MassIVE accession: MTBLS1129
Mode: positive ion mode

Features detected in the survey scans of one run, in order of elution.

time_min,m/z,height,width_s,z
7.33,207.104,7.8e3,3,2
7.33,189.632,6.9e3,3,-
7.33,281.247,5.6e3,2,-
7.33,161.132,4.6e3,3,-
7.33,190.130,4.5e3,3,-
7.33,558.389,4.3e3,5,-
7.33,175.147,4.2e3,3,-
7.34,576.905,8.8e3,3,1
7.34,303.662,5.0e3,4,-
7.34,507.218,4.8e3,4,-
7.35,399.263,1.4e4,3,-
7.35,399.769,1.2e4,17,-
7.35,222.125,1.1e4,3,-
7.35,313.253,7.0e3,3,1
7.35,489.251,6.4e3,3,1
7.35,387.290,6.0e3,3,-
7.35,650.439,5.9e3,4,1
7.35,480.312,4.2e3,3,-
7.35,482.327,7.8e3,2,-
7.35,387.286,5.6e3,3,-
7.36,744.574,5.4e3,7,-
7.37,344.261,2.3e4,3,1
7.37,508.304,2.0e4,6,1
7.37,140.998,1.3e4,30,-
7.37,354.287,5.7e3,24,-
7.37,326.305,1.0e4,4,1
7.38,552.329,1.5e4,9,1
7.38,299.257,1.2e4,3,1
7.38,482.320,7.4e3,2,1
7.39,184.985,8.3e3,11,-
7.39,490.424,4.2e3,4,-
7.39,90.508,2.7e4,30,-
7.39,361.235,1.3e4,16,-
7.39,305.247,8.1e3,3,1
7.39,142.980,6.9e3,6,-
7.39,574.315,3.8e3,5,1
7.40,99.513,1.0e4,19,-
7.40,143.959,6.9e3,12,-
7.40,428.335,5.8e3,4,-
7.40,472.360,4.5e3,6,-
7.40,574.309,4.2e3,12,-
7.40,91.505,1.0e4,30,-
7.40,217.104,6.3e3,19,-
7.40,229.139,5.7e3,20,-
7.41,478.328,1.0e4,12,1
7.41,125.083,9.2e3,26,-
7.41,751.392,5.2e3,2,1
7.41,412.777,4.2e3,20,-
7.41,371.265,1.1e4,23,1
7.41,518.320,8.0e3,3,1
7.41,482.324,6.6e3,3,-
7.41,359.244,3.8e3,10,-
7.42,134.117,3.9e3,17,-
7.42,185.115,5.6e3,20,-
7.42,400.271,4.1e3,6,2
7.43,492.572,1.1e4,3,-
7.43,308.189,7.8e3,2,-
7.43,371.765,5.0e3,22,2
7.43,369.187,8.7e3,1,-
7.43,326.161,5.5e3,2,-
7.43,730.525,5.2e3,4,1
7.43,100.510,4.7e3,20,-
7.43,333.236,3.9e3,2,-
7.44,381.297,8.5e3,3,-
7.44,261.130,5.7e3,6,-
7.45,435.180,9.4e3,5,-
7.45,450.293,6.1e3,12,-
7.45,698.435,4.0e3,3,-
7.46,735.391,1.3e4,2,1
7.46,558.386,1.2e4,2,1
7.46,556.375,1.1e4,3,1
7.46,536.408,1.1e4,4,-
7.46,850.551,9.6e3,3,1
7.46,752.526,9.2e3,6,1
7.46,742.533,5.0e3,6,-
7.46,526.429,4.3e3,3,-
7.46,227.140,4.0e3,3,-
7.46,540.342,2.7e4,3,1
7.46,768.580,2.6e4,3,1
7.46,383.166,1.9e4,3,1
7.46,804.548,1.8e4,3,1
7.46,756.548,1.7e4,4,-
7.46,717.414,1.5e4,3,1
7.46,782.851,1.5e4,2,-
7.46,215.179,1.4e4,3,-
7.46,766.568,1.3e4,3,-
7.46,754.535,1.2e4,3,1
7.46,245.154,1.1e4,3,-
7.46,728.567,1.0e4,3,-
7.46,389.180,9.9e3,2,-
7.46,778.537,9.3e3,3,1
7.46,273.186,9.3e3,2,-
7.46,283.206,9.1e3,3,-
7.46,287.201,8.9e3,3,-
7.46,175.147,8.5e3,3,-
7.46,546.485,7.4e3,13,1
7.46,207.136,6.9e3,3,-
7.46,796.581,6.6e3,2,-
7.46,201.163,6.5e3,3,-
7.46,219.138,6.1e3,3,-
7.46,382.164,6.1e3,3,-
7.46,437.190,5.7e3,7,-
7.46,161.131,5.4e3,3,-
7.46,467.118,5.1e3,4,1
7.46,187.111,4.9e3,3,-
7.46,117.070,4.8e3,3,-
7.46,848.542,4.7e3,3,-
7.46,559.384,4.6e3,5,-
7.46,165.071,4.6e3,3,-
7.46,205.121,4.5e3,2,-
7.46,169.100,4.2e3,3,-
7.47,259.170,1.5e4,3,1
7.47,269.227,1.4e4,3,1
7.47,128.061,1.3e4,3,-
7.47,115.053,1.2e4,3,-
7.47,582.379,1.1e4,4,1
7.47,723.434,9.0e3,2,-
7.47,233.152,7.9e3,3,-
7.47,833.583,6.8e3,3,-
7.47,131.085,6.5e3,3,-
7.47,145.100,5.8e3,3,-
7.47,163.147,5.8e3,3,-
7.47,546.354,5.5e3,3,-
7.47,129.069,4.9e3,3,-
7.47,159.116,4.5e3,3,-
7.47,91.054,4.2e3,3,-
7.47,795.591,4.2e3,4,-
7.47,424.170,4.1e3,3,-
7.47,193.121,4.1e3,3,-
7.47,824.552,4.1e3,5,-
7.47,203.177,3.8e3,3,-
7.47,247.170,9.8e3,3,1
7.47,544.336,7.5e3,3,-
7.48,522.355,3.4e4,3,-
7.48,584.405,1.5e4,3,1
7.48,482.414,1.2e4,3,1
7.48,502.330,7.3e3,3,1
7.48,602.416,4.7e3,4,1
7.48,502.324,7.0e3,5,1
7.49,562.422,2.8e4,3,1
7.49,405.261,2.1e4,8,1
7.49,504.317,8.9e3,3,1
7.49,679.419,7.1e3,3,1
7.49,508.432,4.0e3,3,-
7.49,453.158,4.0e3,5,-
7.49,564.401,1.6e4,3,1
7.49,370.276,8.1e3,10,-
7.49,523.355,6.7e3,4,-
7.49,586.385,6.5e3,4,1
7.49,443.334,3.9e3,3,-
7.49,383.277,3.9e3,5,-
7.49,400.306,3.9e3,4,-
7.50,325.272,1.0e4,3,1
7.50,199.187,8.4e3,31,-
7.50,191.121,4.2e3,3,-
7.50,343.286,2.0e4,12,1
7.50,399.306,4.2e3,2,-
7.51,173.133,1.4e4,1,-
7.51,310.310,8.3e3,5,-
7.51,452.174,5.5e3,4,-
7.51,744.574,8.4e3,4,-
7.51,142.978,4.4e3,5,-
7.52,256.263,2.9e4,4,-
7.52,229.139,5.4e3,5,-
7.52,760.868,4.7e3,6,-
7.52,427.284,2.3e4,2,1
7.52,261.130,6.1e3,4,-
7.53,210.127,1.4e4,2,2
7.53,465.252,8.0e3,3,-
7.53,133.063,4.1e3,30,-
7.54,255.232,2.0e4,3,-
7.54,363.288,9.5e3,3,-
7.54,400.274,4.5e3,3,2
7.54,441.199,4.4e3,7,-
7.54,352.177,4.0e4,3,1
7.54,311.150,3.8e4,2,1
7.54,385.346,2.1e4,3,1
7.54,334.204,1.7e4,3,1
7.54,318.227,1.4e4,3,1
7.54,293.178,1.2e4,3,1
7.54,149.132,5.6e3,3,-
7.54,299.194,5.3e3,2,-
7.54,713.444,4.6e3,20,-
7.54,350.178,4.6e3,2,-
7.56,753.363,1.4e4,3,1
7.56,378.183,1.2e4,3,2
7.56,714.737,4.0e4,2,1
7.56,473.416,3.7e4,2,-
7.56,159.076,2.6e4,3,-
7.56,735.670,2.6e4,2,-
7.56,377.185,2.6e4,3,2
7.56,529.254,1.1e4,3,1
7.56,360.210,1.1e4,3,2
7.56,261.133,6.5e3,4,-
7.57,804.399,1.8e4,3,1
7.57,721.556,9.8e3,2,-
7.57,585.319,6.0e3,3,-
7.57,723.065,5.5e3,1,-
7.57,716.920,3.9e3,2,-
7.57,484.437,1.7e4,3,1
